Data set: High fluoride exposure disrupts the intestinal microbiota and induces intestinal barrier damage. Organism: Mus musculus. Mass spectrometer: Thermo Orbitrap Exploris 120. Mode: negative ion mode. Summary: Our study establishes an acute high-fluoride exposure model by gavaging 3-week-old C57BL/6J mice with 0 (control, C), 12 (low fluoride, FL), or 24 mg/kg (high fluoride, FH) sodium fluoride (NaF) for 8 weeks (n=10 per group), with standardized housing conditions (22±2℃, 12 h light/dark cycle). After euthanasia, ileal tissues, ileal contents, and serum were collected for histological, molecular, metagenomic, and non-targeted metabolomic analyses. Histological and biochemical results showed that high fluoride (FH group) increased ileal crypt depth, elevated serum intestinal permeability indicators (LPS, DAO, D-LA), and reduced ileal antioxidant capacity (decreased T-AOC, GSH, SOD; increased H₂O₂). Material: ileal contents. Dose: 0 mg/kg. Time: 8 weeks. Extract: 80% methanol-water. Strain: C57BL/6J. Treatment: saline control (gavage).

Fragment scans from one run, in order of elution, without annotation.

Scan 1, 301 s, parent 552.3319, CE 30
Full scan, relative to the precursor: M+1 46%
* 96.9602,0.014
* 116.9293,0.015
* 152.9957,0.036
* 164.0716,0.117
* 404.2823,0.022
* 463.2102,0.011
* 507.1927,0.020
* 516.1541,0.033
* 517.1521,0.010
* 552.3343,1.000

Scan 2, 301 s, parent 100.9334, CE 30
* 73.0294,0.006
* 100.9334,1.000

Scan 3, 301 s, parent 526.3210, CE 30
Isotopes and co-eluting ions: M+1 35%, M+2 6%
* 96.9598,0.639
* 116.9283,0.517
* 117.9287,0.161
* 152.9956,1.000
* 153.9989,0.169
* 155.0001,0.265
* 438.2692,0.169
* 439.2718,0.412
* 482.3282,0.199
* 490.2007,0.194

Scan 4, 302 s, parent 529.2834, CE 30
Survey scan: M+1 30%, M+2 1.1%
* 58.9217,0.234
* 59.0332,0.008
* 80.9653,0.008
* 96.9599,0.060
* 100.9333,0.009
* 116.9282,0.035
* 450.3254,0.010
* 484.1796,0.008
* 485.2867,0.008
* 529.2818,1.000

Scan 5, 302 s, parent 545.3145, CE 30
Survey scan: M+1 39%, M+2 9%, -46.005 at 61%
* 114.9338,0.009
* 116.9287,0.015
* 152.9965,0.013
* 154.0143,0.049
* 390.3015,0.009
* 499.1747,0.038
* 499.3053,0.009
* 545.3157,1.000

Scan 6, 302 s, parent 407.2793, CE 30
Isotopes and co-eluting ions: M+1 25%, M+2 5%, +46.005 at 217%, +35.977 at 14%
* 407.1365,0.007
* 407.2784,1.000
* 407.3916,0.007
* 407.4200,0.007

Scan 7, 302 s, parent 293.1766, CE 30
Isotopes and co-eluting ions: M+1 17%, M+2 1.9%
* 71.0137,0.040
* 79.9572,0.011
* 96.9599,0.068
* 220.1466,0.204
* 221.1543,0.635
* 236.1049,0.696
* 237.1102,0.013
* 293.1783,1.000

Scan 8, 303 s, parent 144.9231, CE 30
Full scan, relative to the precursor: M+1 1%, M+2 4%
* 100.9334,1.000
* 101.9337,0.020
* 116.9281,0.010
* 144.9227,0.014

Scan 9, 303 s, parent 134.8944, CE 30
* 134.8661,0.019
* 134.8943,1.000
* 134.9216,0.007

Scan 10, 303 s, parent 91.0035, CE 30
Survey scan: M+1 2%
* 44.9981,1.000

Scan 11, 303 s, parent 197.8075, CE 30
* 108.1098,0.008
* 160.8417,0.262
* 162.8388,0.696
* 197.8076,1.000

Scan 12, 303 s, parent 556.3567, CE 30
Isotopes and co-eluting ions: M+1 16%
* 164.0713,0.074
* 165.0748,0.040
* 166.0766,0.010
* 389.2853,0.007
* 407.2984,0.011
* 408.3019,0.011
* 464.2010,0.010
* 465.1961,0.007
* 520.3638,0.056
* 556.3538,1.000
